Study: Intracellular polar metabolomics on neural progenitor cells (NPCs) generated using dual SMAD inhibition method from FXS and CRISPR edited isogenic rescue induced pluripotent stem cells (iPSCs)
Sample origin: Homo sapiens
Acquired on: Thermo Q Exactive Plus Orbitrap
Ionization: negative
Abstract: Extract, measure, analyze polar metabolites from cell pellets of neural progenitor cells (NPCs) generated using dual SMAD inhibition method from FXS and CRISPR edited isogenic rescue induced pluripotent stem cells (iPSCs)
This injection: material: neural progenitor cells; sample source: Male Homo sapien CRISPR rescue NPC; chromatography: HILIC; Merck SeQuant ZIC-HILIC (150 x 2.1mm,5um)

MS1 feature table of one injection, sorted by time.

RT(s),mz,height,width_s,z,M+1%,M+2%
291,98.035,1.2e5,11,-,-,-
291,218.068,1.2e5,7,-,-,-
291,187.072,1.2e5,19,-,-,-
291,219.088,1.2e5,6,-,-,-
291,172.070,1.2e5,10,-,-,-
291,229.072,1.0e5,13,-,-,-
291,189.041,9.9e4,9,-,-,-
291,155.045,9.8e4,14,-,-,-
291,174.041,9.7e4,10,-,-,-
291,190.062,9.6e4,7,-,-,-
291,201.089,9.6e4,7,-,-,-
291,217.073,9.3e4,13,-,-,-
292,338.037,7.2e5,13,1,15,-
293,165.074,7.1e5,14,-,-,-
294,164.034,1.1e5,31,-,-,-
294,156.066,1.1e5,21,-,-,-
294,207.077,9.8e4,13,-,-,-
294,139.003,8.8e4,16,-,-,-
296,154.050,3.3e5,41,-,-,-
296,103.002,1.1e5,9,-,-,-
296,195.066,1.1e5,13,-,-,-
296,116.070,9.6e4,23,-,-,-
297,133.051,9.8e5,7,-,-,-
297,134.041,2.8e5,9,-,-,-
297,201.089,1.0e5,9,-,-,-
297,157.086,9.3e4,14,-,-,-
299,192.087,8.2e5,31,-,-,-
299,208.934,2.7e5,30,-,-,-
299,267.066,1.7e5,24,-,-,-
299,115.014,1.7e5,6,-,-,-
299,147.030,1.6e5,9,-,-,-
299,126.019,1.4e5,20,-,-,-
299,286.912,1.4e5,24,-,-,-
299,142.040,1.2e5,6,-,-,-
299,114.935,1.1e5,9,-,-,-
299,100.984,1.1e5,9,-,-,-
299,84.027,1.1e5,10,-,-,-
299,108.032,1.0e5,10,-,-,-
299,100.003,9.6e4,11,-,-,-
299,146.024,9.5e4,13,-,-,-
